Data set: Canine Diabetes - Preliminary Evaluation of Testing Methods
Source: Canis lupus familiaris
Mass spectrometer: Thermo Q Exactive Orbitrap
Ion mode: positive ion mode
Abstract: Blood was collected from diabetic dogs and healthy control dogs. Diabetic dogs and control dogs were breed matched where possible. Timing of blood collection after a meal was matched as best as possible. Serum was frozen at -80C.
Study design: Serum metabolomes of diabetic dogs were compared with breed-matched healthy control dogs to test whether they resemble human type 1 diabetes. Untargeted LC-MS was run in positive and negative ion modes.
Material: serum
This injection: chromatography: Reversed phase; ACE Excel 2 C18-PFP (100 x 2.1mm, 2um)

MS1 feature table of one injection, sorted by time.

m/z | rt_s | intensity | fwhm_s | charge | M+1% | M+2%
100.0231 | 106 | 4.1e5 | 4 | - | - | -
270.9995 | 106 | 3.5e5 | 4 | 1 | 8 | -
178.5414 | 106 | 3.1e5 | 2 | 2 | 16 | -
185.0302 | 106 | 2.0e5 | 3 | - | - | -
120.5363 | 106 | 4.1e5 | 3 | - | - | -
232.0122 | 106 | 3.3e5 | 4 | - | - | -
214.0017 | 106 | 3.1e5 | 4 | - | - | -
146.0415 | 107 | 3.0e5 | 4 | - | - | -
190.0818 | 107 | 2.8e5 | 4 | - | - | -
135.0356 | 107 | 2.3e5 | 3 | - | - | -
114.0206 | 107 | 2.2e5 | 4 | - | - | -
125.5285 | 107 | 2.5e5 | 4 | - | - | -
226.0792 | 107 | 4.3e5 | 3 | 1 | 9 | -
142.0973 | 108 | 1.2e6 | 3 | 1 | 7 | -
145.1332 | 108 | 2.6e5 | 4 | - | - | -
200.0913 | 109 | 1.1e6 | 4 | 1 | 9 | -
110.0601 | 110 | 2.3e5 | 4 | - | - | -
130.0861 | 110 | 6.1e5 | 4 | 1 | 7 | -
138.0522 | 110 | 3.3e5 | 3 | - | - | -
177.1229 | 111 | 2.1e5 | 4 | - | - | -
150.0544 | 111 | 5.2e5 | 3 | - | - | -
115.0284 | 111 | 2.9e5 | 4 | - | - | -
154.0472 | 111 | 1.0e6 | 4 | 1 | 5 | -
129.0180 | 112 | 1.9e5 | 4 | - | - | -
210.0603 | 112 | 2.6e5 | 4 | - | - | -
145.5125 | 112 | 1.8e5 | 4 | - | - | -
169.0580 | 113 | 4.2e5 | 3 | - | - | -
201.1228 | 115 | 3.7e5 | 3 | 1 | 9 | -
195.9583 | 115 | 2.0e5 | 18 | - | - | -
172.9425 | 115 | 1.9e5 | 23 | - | - | -
175.1073 | 115 | 6.2e5 | 3 | 1 | 9 | -
178.1434 | 115 | 2.4e5 | 4 | - | - | -
183.1074 | 117 | 1.9e5 | 5 | - | - | -
138.0427 | 117 | 8.1e5 | 3 | - | - | -
109.0759 | 117 | 6.4e5 | 3 | 1 | 6 | -
183.0509 | 117 | 2.7e5 | 3 | - | - | -
220.9975 | 117 | 2.5e5 | 3 | - | - | -
177.0627 | 117 | 2.3e5 | 3 | - | - | -
273.0835 | 118 | 9.1e5 | 2 | 1 | 11 | -
175.0014 | 118 | 3.6e5 | 4 | - | - | -
126.5237 | 118 | 2.8e5 | 3 | - | - | -
114.0663 | 118 | 3.2e5 | 30 | - | - | -
152.0703 | 119 | 7.5e5 | 4 | 1 | 8 | -
109.5204 | 119 | 2.3e5 | 4 | - | - | -
116.1069 | 119 | 2.2e5 | 7 | - | - | -
131.0813 | 121 | 3.1e5 | 4 | - | - | -
121.0719 | 122 | 1.8e5 | 5 | - | - | -
157.0966 | 124 | 1.8e5 | 4 | - | - | -
189.0066 | 125 | 4.9e5 | 3 | - | - | -
113.0309 | 125 | 3.4e5 | 4 | - | - | -
188.0914 | 125 | 2.4e5 | 3 | - | - | -
207.0172 | 125 | 1.9e5 | 3 | - | - | -
105.0546 | 125 | 3.0e5 | 3 | - | - | -
122.0362 | 125 | 4.5e5 | 3 | - | - | -
204.9789 | 125 | 3.8e5 | 3 | - | - | -
124.0505 | 125 | 1.3e6 | 4 | 1 | 5 | -
280.0897 | 125 | 7.8e5 | 4 | 1 | 12 | -
143.0580 | 125 | 2.9e5 | 4 | - | - | -
537.1906 | 126 | 1.8e5 | 3 | 1 | 25 | -
90.9766 | 126 | 1.7e5 | 58 | - | - | -
485.1983 | 127 | 7.8e5 | 2 | 1 | 23 | 5
82.0263 | 127 | 1.8e5 | 63 | - | - | -
182.0300 | 128 | 3.1e5 | 3 | - | - | -
134.0268 | 128 | 2.1e5 | 3 | - | - | -
455.1877 | 129 | 8.8e5 | 2 | 1 | 23 | 5
98.0599 | 129 | 2.6e5 | 4 | - | - | -
138.0522 | 130 | 6.6e5 | 3 | 1 | 7 | -
142.0859 | 130 | 1.1e6 | 3 | 1 | 10 | -
477.1695 | 130 | 1.8e5 | 2 | - | - | -
250.0791 | 130 | 1.1e6 | 2 | 1 | 12 | -
110.0087 | 130 | 1.7e5 | 75 | - | - | -
219.1335 | 130 | 2.1e5 | 2 | - | - | -
79.5195 | 131 | 2.1e5 | 57 | - | - | -
81.5206 | 131 | 9.4e5 | 18 | - | - | -
70.0126 | 131 | 1.1e6 | 20 | - | - | -
203.1384 | 131 | 5.7e5 | 4 | - | - | -
216.0537 | 131 | 5.2e5 | 4 | - | - | -
90.0549 | 131 | 4.8e5 | 6 | - | - | -
127.0388 | 131 | 2.8e5 | 12 | - | - | -
263.1957 | 131 | 2.6e5 | 3 | - | - | -
232.0262 | 131 | 1.9e5 | 4 | - | - | -
169.0333 | 131 | 3.5e5 | 2 | - | - | -
115.0503 | 131 | 5.2e5 | 4 | - | - | -
159.0279 | 131 | 2.7e5 | 4 | - | - | -
190.1177 | 131 | 2.5e5 | 3 | - | - | -
154.0469 | 132 | 7.7e5 | 4 | - | - | -
176.0655 | 132 | 2.6e5 | 4 | - | - | -
132.1406 | 133 | 1.2e6 | 1 | - | - | -
222.0950 | 133 | 2.1e5 | 4 | - | - | -
221.0915 | 133 | 5.7e5 | 4 | - | - | -
221.1029 | 133 | 2.7e5 | 4 | - | - | -
146.0809 | 134 | 4.9e5 | 4 | 1 | 10 | -
129.0258 | 135 | 2.5e5 | 3 | - | - | -
119.0338 | 135 | 1.8e5 | 3 | - | - | -
101.0233 | 135 | 1.2e6 | 4 | 1 | 5 | -
117.5178 | 135 | 4.5e5 | 3 | - | - | -
108.5125 | 135 | 3.7e5 | 3 | - | - | -
105.0367 | 135 | 1.9e5 | 3 | - | - | -
174.9911 | 135 | 1.8e5 | 3 | - | - | -
120.0205 | 135 | 3.7e5 | 3 | - | - | -
84.0808 | 136 | 2.4e5 | 5 | - | - | -
140.0229 | 137 | 2.0e5 | 3 | - | - | -
266.0740 | 137 | 3.8e5 | 6 | 1 | 10 | -
101.5229 | 137 | 6.7e5 | 4 | - | - | -
113.0708 | 137 | 3.3e5 | 4 | - | - | -
153.0632 | 137 | 3.2e5 | 3 | - | - | -
204.9790 | 138 | 6.4e5 | 4 | 1 | 7 | 5
184.0277 | 138 | 1.8e5 | 4 | - | - | -
113.0309 | 138 | 1.2e6 | 4 | - | - | -
133.0332 | 138 | 1.2e6 | 3 | - | - | -
87.0441 | 138 | 1.0e6 | 5 | 1 | 5 | -
105.0546 | 138 | 6.9e5 | 4 | 1 | 5 | -
207.0171 | 138 | 5.2e5 | 4 | 1 | 7 | -
144.5411 | 138 | 5.0e5 | 3 | - | - | -
176.0514 | 138 | 2.0e5 | 2 | 2 | 18 | -
124.0279 | 138 | 1.7e5 | 3 | - | - | -
149.0182 | 138 | 2.4e5 | 3 | - | - | -
122.5379 | 138 | 2.1e5 | 4 | - | - | -
167.0289 | 138 | 1.7e5 | 3 | - | - | -
169.0580 | 141 | 6.6e5 | 4 | 1 | 6 | -
86.0600 | 141 | 4.2e5 | 9 | - | - | -
104.0705 | 141 | 1.7e5 | 7 | - | - | -
164.9479 | 142 | 1.8e5 | 65 | - | - | -
99.0032 | 143 | 2.7e5 | 67 | - | - | -
83.0216 | 144 | 2.7e5 | 13 | - | - | -
157.9736 | 144 | 2.3e5 | 92 | - | - | -
166.9860 | 145 | 1.8e5 | 15 | - | - | -
84.9596 | 146 | 1.1e6 | 76 | - | - | -
160.1076 | 146 | 1.9e5 | 2 | - | - | -
203.1385 | 146 | 9.4e5 | 2 | 1 | 10 | -
155.0812 | 146 | 2.5e5 | 2 | - | - | -
135.9452 | 147 | 2.7e5 | 74 | - | - | -
96.1591 | 147 | 7.2e5 | 2 | - | - | -
164.1468 | 147 | 2.0e5 | 2 | - | - | -
79.5195 | 147 | 1.9e5 | 17 | - | - | -
175.0220 | 147 | 2.0e5 | 2 | - | - | -
140.1515 | 147 | 1.8e5 | 2 | - | - | -
87.0934 | 147 | 1.8e5 | 5 | - | - | -
126.9896 | 147 | 1.7e5 | 300 | - | - | -
70.0126 | 148 | 9.2e5 | 3 | - | - | -
176.0909 | 148 | 2.1e5 | 5 | - | - | -
347.1477 | 148 | 3.3e5 | 4 | - | - | -
91.1131 | 148 | 1.2e6 | 4 | - | - | -
137.1183 | 148 | 5.3e5 | 5 | - | - | -
432.2369 | 148 | 3.2e5 | 3 | 1 | 17 | -
263.1956 | 149 | 5.7e5 | 3 | 1 | 11 | -
75.0311 | 149 | 4.2e5 | 5 | - | - | -
73.0281 | 149 | 2.7e5 | 4 | - | - | -
234.0643 | 149 | 2.4e5 | 5 | - | - | -
160.1031 | 149 | 2.9e5 | 4 | - | - | -
135.1090 | 149 | 2.0e5 | 3 | - | - | -
169.1220 | 149 | 1.9e5 | 71 | - | - | -
216.0536 | 150 | 8.2e5 | 5 | - | - | -
176.0657 | 150 | 4.7e5 | 6 | - | - | -
188.0539 | 150 | 9.8e5 | 4 | - | - | -
70.0126 | 150 | 9.4e5 | 1 | - | - | -
132.2629 | 150 | 5.3e5 | 2 | - | - | -
232.0261 | 150 | 2.7e5 | 6 | - | - | -
139.1116 | 151 | 1.7e5 | 173 | - | - | -
100.0392 | 151 | 2.7e5 | 194 | - | - | -
199.1688 | 151 | 1.9e5 | 223 | - | - | -
91.1131 | 151 | 6.5e5 | 2 | - | - | -
73.0282 | 151 | 1.6e5 | 2 | - | - | -
127.0388 | 152 | 2.9e5 | 208 | - | - | -
168.0760 | 153 | 3.1e5 | 3 | - | - | -
169.0967 | 153 | 1.9e5 | 4 | - | - | -
74.0601 | 154 | 1.7e5 | 182 | - | - | -
118.9425 | 154 | 1.1e6 | 274 | - | - | -
157.0969 | 156 | 7.1e5 | 4 | 1 | 8 | -
130.0862 | 156 | 5.8e5 | 5 | 1 | 8 | -
144.9918 | 157 | 1.6e5 | 211 | - | - | -
158.0922 | 157 | 2.0e5 | 5 | - | - | -
294.1539 | 159 | 4.1e5 | 5 | - | - | -
171.0760 | 160 | 2.7e5 | 4 | 1 | 9 | -
203.0075 | 161 | 3.0e5 | 4 | - | - | -
226.0833 | 161 | 2.8e5 | 4 | - | - | -
113.0345 | 166 | 2.7e5 | 5 | - | - | -
169.0604 | 169 | 2.5e5 | 5 | - | - | -
280.0897 | 169 | 4.0e5 | 4 | 1 | 11 | -
157.9736 | 169 | 2.2e5 | 202 | - | - | -
121.0396 | 170 | 4.5e5 | 4 | 1 | 6 | -
158.1537 | 176 | 5.0e5 | 6 | - | - | -
145.0492 | 176 | 1.9e5 | 48 | - | - | -
294.1538 | 177 | 7.5e5 | 5 | - | - | -
116.1069 | 177 | 4.5e5 | 6 | 1 | 7 | -
188.1277 | 180 | 3.1e5 | 6 | - | - | -
133.5202 | 180 | 2.2e5 | 5 | - | - | -
124.5151 | 180 | 1.9e5 | 4 | - | - | -
194.0842 | 180 | 1.6e5 | 5 | - | - | -
185.0917 | 186 | 4.8e5 | 6 | 1 | 10 | -
143.0813 | 187 | 3.5e5 | 5 | - | - | -
156.0652 | 187 | 2.2e5 | 5 | - | - | -
153.0519 | 190 | 4.5e5 | 7 | - | - | -
171.1488 | 195 | 4.4e5 | 8 | - | - | -
161.9689 | 197 | 2.1e5 | 196 | - | - | -
194.0839 | 198 | 2.2e5 | 4 | - | - | -
156.0419 | 198 | 1.7e5 | 78 | - | - | -
97.0284 | 200 | 2.4e5 | 146 | - | - | -
82.0263 | 200 | 1.8e5 | 179 | - | - | -
143.9585 | 200 | 1.8e5 | 199 | - | - | -
